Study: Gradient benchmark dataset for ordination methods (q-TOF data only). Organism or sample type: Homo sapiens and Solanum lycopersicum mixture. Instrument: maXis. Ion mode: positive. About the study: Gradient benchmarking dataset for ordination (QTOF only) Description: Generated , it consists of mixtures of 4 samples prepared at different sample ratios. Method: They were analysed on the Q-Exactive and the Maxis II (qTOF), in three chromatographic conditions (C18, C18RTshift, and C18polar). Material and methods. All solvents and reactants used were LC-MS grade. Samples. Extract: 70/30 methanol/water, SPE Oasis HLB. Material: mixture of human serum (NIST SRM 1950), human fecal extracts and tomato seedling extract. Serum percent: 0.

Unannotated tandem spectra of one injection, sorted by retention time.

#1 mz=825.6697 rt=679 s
255.211/3
287.201/3
289.215/2
357.280/12
358.283/3
379.302/3
397.310/89
398.314/25
399.315/3
415.322/2
423.309/100
424.311/28
425.315/7
437.196/4

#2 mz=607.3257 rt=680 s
431.187/2
447.219/4
459.218/5
460.226/10
461.233/11
462.238/4
473.233/3
487.249/3
492.251/3
505.223/5
515.248/2
519.240/4
520.245/2
547.270/100
548.273/37
549.276/6
575.265/6
576.270/2
578.254/4
579.297/4
580.298/2

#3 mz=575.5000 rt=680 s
81.065/8
91.050/12
95.084/14
105.070/13
107.086/12
111.080/10
119.084/19
121.105/13
123.115/11
133.101/12
137.131/9
139.111/13
147.117/41
149.134/18
151.112/9
159.117/8
161.133/16
163.148/16
165.129/15
175.150/19
177.162/8
179.144/14
187.149/14
193.121/7
217.194/8
231.212/20
245.229/8
259.206/12
263.234/30
277.218/100
278.220/22
279.230/10
295.230/38
296.228/8
319.266/8
557.448/8

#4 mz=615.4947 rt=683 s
135.119/10
161.136/9
199.151/8
283.113/9
309.160/7
317.211/34
318.213/6
321.237/8
329.254/25
330.244/10
333.205/14
335.219/100
336.220/28
337.235/56
339.254/8
595.431/45
596.437/29
597.463/9
613.382/12
613.441/67

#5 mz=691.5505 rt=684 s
109.104/7
155.141/5
159.117/6
259.197/8
284.815/6
299.166/5
299.288/5
339.288/9
341.231/8
353.225/43
354.236/14
355.265/7
359.249/9
409.256/100
410.259/16
522.522/5
688.416/9
688.467/8
689.369/10
689.406/9
689.497/30

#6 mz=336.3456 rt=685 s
95.085/14
96.054/18
97.101/25
98.062/100
98.099/18
109.063/15
123.119/24
126.090/61
139.148/15
140.107/59
154.123/66
168.139/28
179.144/14
196.173/31
196.869/17
210.183/36
212.246/21
218.864/29
236.097/15
238.216/31
266.247/22
280.265/58

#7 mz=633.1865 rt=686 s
119.086/20
137.062/65
147.119/26
167.047/20
169.025/27
171.119/25
175.114/17
207.136/40
223.063/55
224.068/46
225.045/79
225.060/69
226.041/34
249.190/18
267.008/17
269.005/21
281.171/25
283.027/20
285.014/33
286.007/53
287.006/45
299.067/55
300.046/29
301.062/90
303.026/27
305.012/19
355.072/64
356.074/46
357.066/100
358.071/30
360.023/24
361.031/34
374.101/20
519.410/70
520.409/45
631.466/37

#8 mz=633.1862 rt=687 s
137.058/29
147.120/16
149.042/19
167.054/17
207.136/23
223.065/59
224.063/23
225.046/86
226.044/24
227.038/27
249.189/24
277.181/27
281.050/14
283.053/16
285.011/48
286.009/39
287.008/57
297.096/14
299.066/70
300.063/55
301.059/91
355.072/52
356.072/80
357.071/100
358.069/64
359.033/18
359.063/22
360.033/22
361.030/33
362.024/20
373.111/16
375.090/16
519.402/34
520.408/23
545.252/24
577.269/19

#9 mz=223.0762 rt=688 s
102.946/13
132.958/13
155.977/28
164.950/32
169.034/28
191.002/100
192.005/18
198.987/12
207.032/78
209.012/94
210.996/19
214.988/20

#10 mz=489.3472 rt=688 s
95.083/8
109.095/8
121.108/10
135.114/13
137.129/9
163.147/16
172.125/6
177.177/6
191.179/11
337.190/7
353.165/10
396.303/7
429.300/100
430.301/27

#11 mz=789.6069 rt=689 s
184.074/100
185.077/6
219.173/3
337.278/4
397.272/9
398.275/5
415.281/10
416.284/3
786.600/2

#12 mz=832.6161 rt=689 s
184.073/3
262.253/29
263.258/5
280.264/15
281.261/5
313.275/100
314.280/12
315.276/3
357.282/3
360.228/17
361.231/5
404.312/10
422.328/20
423.331/8
434.265/10
521.301/3
654.480/15
655.485/5
672.500/26
673.493/11
674.495/3

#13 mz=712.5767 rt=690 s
94.060/4
107.082/3
119.085/3
131.088/5
133.101/4
145.098/4
161.129/2
175.149/3
185.130/3
201.161/3
231.212/9
232.208/3
243.210/10
248.238/12
249.238/3
254.248/4
260.175/2
260.238/100
261.242/15
262.243/3
272.260/5
278.250/14
279.254/4
357.263/3
435.271/3
505.328/3
514.459/6
515.469/4
516.483/6
532.474/10
533.472/4
598.496/3
599.514/3
600.502/3
694.515/3
695.529/2

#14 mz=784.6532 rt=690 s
184.073/100
185.075/3
357.278/37
358.284/10

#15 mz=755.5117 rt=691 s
121.102/19
133.101/12
147.122/10
184.072/100
307.284/11
323.196/14
342.279/34
343.279/14
344.291/15
360.290/9
379.221/15
491.260/80
492.259/14
505.277/23
506.294/12
627.458/10
629.442/29
753.543/12

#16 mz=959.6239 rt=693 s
163.062/5
262.228/5
335.252/5
336.269/6
337.267/6
365.107/5
596.469/6
681.347/100
682.343/29
683.360/6
789.573/7
797.526/10
798.523/8
799.517/6

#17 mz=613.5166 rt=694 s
95.085/25
105.070/16
107.085/32
109.101/40
119.085/24
121.100/38
123.117/20
131.088/18
133.103/35
135.117/37
145.102/26
147.116/37
149.132/42
159.117/36
161.133/39
163.147/25
173.133/36
175.147/26
187.148/26
199.150/15
201.163/18
203.180/16
213.166/14
241.194/21
243.213/17
259.207/33
261.224/66
287.238/17
299.237/18
333.242/24
335.259/100
336.261/21
337.271/30
521.436/22
539.445/20
595.473/45

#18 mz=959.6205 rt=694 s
335.258/10
336.259/8
519.294/7
681.347/100
682.350/34
683.337/7
797.520/11

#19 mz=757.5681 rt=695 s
93.070/6
95.086/5
105.070/8
109.103/12
119.084/9
121.101/7
123.119/7
131.085/7
133.100/5
135.115/9
145.101/5
149.135/7
163.148/5
171.117/5
175.152/5
184.074/100
185.077/6
187.150/6
199.147/6
243.208/5
259.204/5
261.222/20
262.230/4
273.220/9
275.197/6
289.220/6
301.217/6
315.234/5
335.258/27
336.268/6
369.245/6
387.250/8
461.285/6
629.439/8
630.450/5
755.435/6

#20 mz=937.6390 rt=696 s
93.069/3
107.084/3
109.099/5
121.098/3
123.117/4
135.117/4
145.051/5
147.120/3
149.135/5
159.118/6
161.134/4
163.060/4
163.150/3
173.132/3
175.148/4
183.117/3
223.169/3
243.213/5
259.205/12
261.221/17
273.220/3
303.235/3
317.250/5
333.245/3
335.258/100
336.263/19
337.274/9
369.239/5
405.267/5
443.277/3
497.313/4
595.473/7
613.474/7
614.480/3
757.525/3
758.522/4

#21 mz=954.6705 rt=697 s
85.028/2
107.088/3
121.100/3
133.096/4
135.119/3
145.049/3
145.100/3
147.121/4
149.137/5
159.117/3
161.135/3
163.152/2
173.136/4
175.146/3
187.143/3
191.148/2
243.213/4
259.207/5
261.221/21
262.230/5
263.239/3
318.249/4
333.242/9
335.220/7
335.260/100
336.263/22
337.272/14
488.270/3
521.451/2
595.475/15
596.475/7
613.477/11
614.485/3
615.497/3
681.340/12
797.523/2

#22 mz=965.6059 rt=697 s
121.100/7
183.066/8
225.042/9
261.223/24
332.153/19
333.150/9
335.154/32
335.256/80
336.148/12
336.263/13
337.151/10
337.268/6
381.032/7
407.179/9
408.182/6
409.183/10
410.192/8
497.315/11
498.317/10
553.243/7
571.234/15
572.238/6
573.243/8
659.361/15
660.357/7
682.348/11
715.287/7
735.348/7
831.457/30
832.453/24
833.451/17
834.447/11
961.389/6
961.573/100
962.569/72
963.579/19

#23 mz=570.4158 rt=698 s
147.117/3
148.063/4
165.027/3
175.151/3
182.049/100
183.048/8
184.052/4
187.149/3
194.049/44
195.053/6
196.066/37
197.067/2
213.177/2
250.112/41
251.114/7
252.114/3
283.268/4
284.292/6
299.247/3
311.295/8
312.328/4
502.321/31
503.328/6
514.320/27
515.327/10
517.320/3
568.569/4

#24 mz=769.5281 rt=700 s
97.090/15
102.063/16
119.086/14
147.117/16
149.128/13
184.073/14
194.999/15
261.219/16
277.184/18
305.222/13
313.279/15
314.274/17
336.296/16
337.277/17
338.300/16
347.215/14
357.278/13
362.309/20
492.259/13
519.294/26
599.434/25
767.372/14
767.469/100

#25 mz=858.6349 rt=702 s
121.104/4
262.254/26
263.259/6
265.259/3
280.265/20
281.273/5
337.275/8
339.231/5
339.291/100
340.295/15
360.230/19
404.312/7
405.312/5
422.326/31
423.328/7
424.359/5
434.267/5
435.281/5
441.342/5
520.298/6
680.402/4
680.496/9
681.510/6
698.511/31
699.531/7
722.500/4

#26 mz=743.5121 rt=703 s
95.087/13
107.090/17
121.099/23
135.114/13
164.930/20
165.094/12
184.073/70
195.000/14
233.187/16
245.229/15
307.226/20
307.289/14
309.237/16
342.262/12
391.249/18
471.296/13
491.265/100
492.270/46
493.270/52
494.279/26
567.530/17
571.465/39
741.488/15

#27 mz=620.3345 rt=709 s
289.944/5
331.956/7
333.952/2
351.961/4
353.957/3
393.972/11
395.967/3
413.978/8
415.974/7
447.217/3
455.987/12
457.984/3
459.219/6
460.226/8
461.233/8
462.241/4
473.237/3
475.993/13
477.990/21
478.986/2
487.250/3
515.246/3
519.241/3
520.245/3
533.256/7
540.006/57
541.012/6
558.016/22
561.286/100
562.289/37
563.293/6
575.267/5
589.279/4
592.267/3
593.278/15
594.280/5

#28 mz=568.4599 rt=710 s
105.069/45
107.086/22
119.084/42
121.101/34
123.080/21
131.085/27
133.101/70
143.085/37
145.101/100
146.104/28
147.117/49
157.101/67
158.109/24
159.117/72
169.104/45
171.116/66
173.133/40
175.148/51
181.103/27
183.118/61
185.131/55
187.145/28
193.102/22
195.117/41
196.124/25
197.132/70
199.149/33
201.165/35
207.119/23
209.134/61
210.140/22
211.148/51
212.153/23
221.134/21
323.239/31
338.264/33

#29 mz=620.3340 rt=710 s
331.955/3
393.972/5
413.977/3
415.975/3
447.218/3
455.990/4
459.219/5
460.225/7
461.233/9
462.237/3
473.235/3
475.995/4
477.990/9
487.246/2
505.225/3
515.243/3
519.241/2
533.254/7
534.257/2
540.006/25
541.010/2
558.019/8
561.286/100
562.289/36
563.293/6
575.265/4
589.282/4
592.268/3
593.278/14
594.282/5

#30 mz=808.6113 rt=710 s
136.084/5
146.982/14
159.123/8
184.072/38
185.077/7
238.255/33
239.251/7
256.265/23
257.248/6
313.273/100
314.277/32
336.236/25
342.318/6
356.254/5
380.276/6
380.324/11
381.324/10
383.331/7
392.262/9
395.249/6
395.301/15
398.327/29
410.266/7
413.305/7
539.160/7
603.543/6
625.512/6
626.515/7
630.491/18
631.480/11
643.287/40
644.286/18
648.495/41
649.504/14
650.504/6
749.516/7

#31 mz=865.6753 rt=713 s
104.991/85
266.289/82
862.597/79
863.555/100

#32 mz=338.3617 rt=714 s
81.070/23
91.053/22
93.071/36
95.084/47
97.065/57
97.100/69
98.105/15
100.075/41
107.084/71
109.102/45
111.080/90
111.116/33
114.091/65
121.100/100
125.095/42
128.107/30
135.115/82
136.121/15
139.111/31
142.122/20
149.133/75
153.127/22
156.138/17
163.147/22
164.152/14
177.165/30
191.181/21
198.188/23
205.194/23
219.210/16
223.204/15
226.217/19
296.330/35
303.303/39
320.331/15
321.313/33

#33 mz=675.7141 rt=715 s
97.100/6
100.074/3
109.101/4
111.081/3
111.116/5
114.092/4
121.102/5
123.117/2
125.096/4
128.105/3
135.117/8
139.113/3
142.124/5
149.133/8
153.129/3
156.138/4
163.148/5
170.154/5
184.072/3
184.170/5
191.178/3
198.184/4
212.201/6
226.216/4
233.227/2
240.233/4
254.250/3
268.263/4
282.277/3
303.305/20
304.309/5
321.314/28
322.319/6
338.341/100
339.344/23
340.347/2

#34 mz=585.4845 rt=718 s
93.070/37
95.085/37
107.085/37
109.101/59
119.085/45
121.101/66
123.117/36
131.084/48
133.102/70
135.117/96
145.101/47
147.116/72
149.132/49
159.116/77
161.132/57
171.116/33
173.132/100
175.149/39
177.165/31
185.132/39
187.149/50
201.164/49
203.180/34
213.163/41
215.179/68
231.175/40
233.190/43
259.206/45
261.221/64
307.229/85
309.241/44
335.258/99
337.274/34
493.402/46
511.415/35
567.440/85

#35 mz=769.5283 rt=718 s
127.039/3
185.042/3
243.083/3
307.227/8
308.228/3
335.259/6
469.278/4
491.262/100
492.266/31
493.270/5
519.293/52
520.294/15

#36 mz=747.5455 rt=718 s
95.084/5
107.085/8
109.102/7
119.085/7
121.100/15
131.085/8
133.100/16
135.117/11
145.101/8
147.118/8
149.132/10
159.118/16
161.132/12
163.110/5
173.133/12
175.146/5
187.147/9
199.149/6
215.181/20
233.191/11
243.212/8
259.205/7
261.223/20
287.200/5
307.228/100
308.231/19
317.211/6
333.245/6
335.260/60
336.263/13
337.273/8
359.227/5
369.242/9
567.438/6
585.452/23
586.456/15

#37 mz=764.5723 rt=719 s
95.087/4
109.103/9
121.101/12
127.041/4
131.087/4
133.102/7
135.115/7
145.097/6
149.132/13
161.132/5
171.111/4
173.131/5
175.146/7
184.072/14
187.150/7
215.182/12
231.182/4
233.152/5
233.191/17
261.222/17
305.214/5
307.226/87
308.229/20
309.236/10
335.192/4
335.258/100
336.259/12
337.260/7
469.280/4
491.258/17
519.303/9
567.438/20
568.436/5
585.447/12
595.479/5
653.473/9

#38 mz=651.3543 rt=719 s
459.220/7
473.233/7
485.234/3
486.202/2
503.246/3
515.244/2
531.235/3
549.287/4
550.288/4
559.270/100
560.273/35
561.278/8
577.281/8
578.278/2
587.266/27
588.264/7
589.269/4
591.291/5
592.302/3
619.290/60
620.294/27
621.292/3

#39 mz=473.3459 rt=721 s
109.062/2
249.067/36
250.066/3
251.082/3
305.129/77
306.133/12
307.138/3
361.129/3
361.193/100
362.199/19
363.140/2
363.199/8
417.259/13
418.261/4

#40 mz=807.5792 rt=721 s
109.102/9
119.086/9
123.118/8
131.076/7
135.115/14
141.090/7
145.102/8
147.117/15
149.133/11
159.116/7
161.127/8
173.134/7
177.128/7
184.074/39
187.147/11
189.123/7
189.157/8
215.182/20
231.172/18
233.193/14
243.207/7
261.221/32
262.224/8
306.247/7
307.227/100
308.184/11
308.235/13
309.240/11
335.258/85
336.262/38
337.278/12
361.198/11
567.430/8
568.430/9
585.457/16
586.452/7
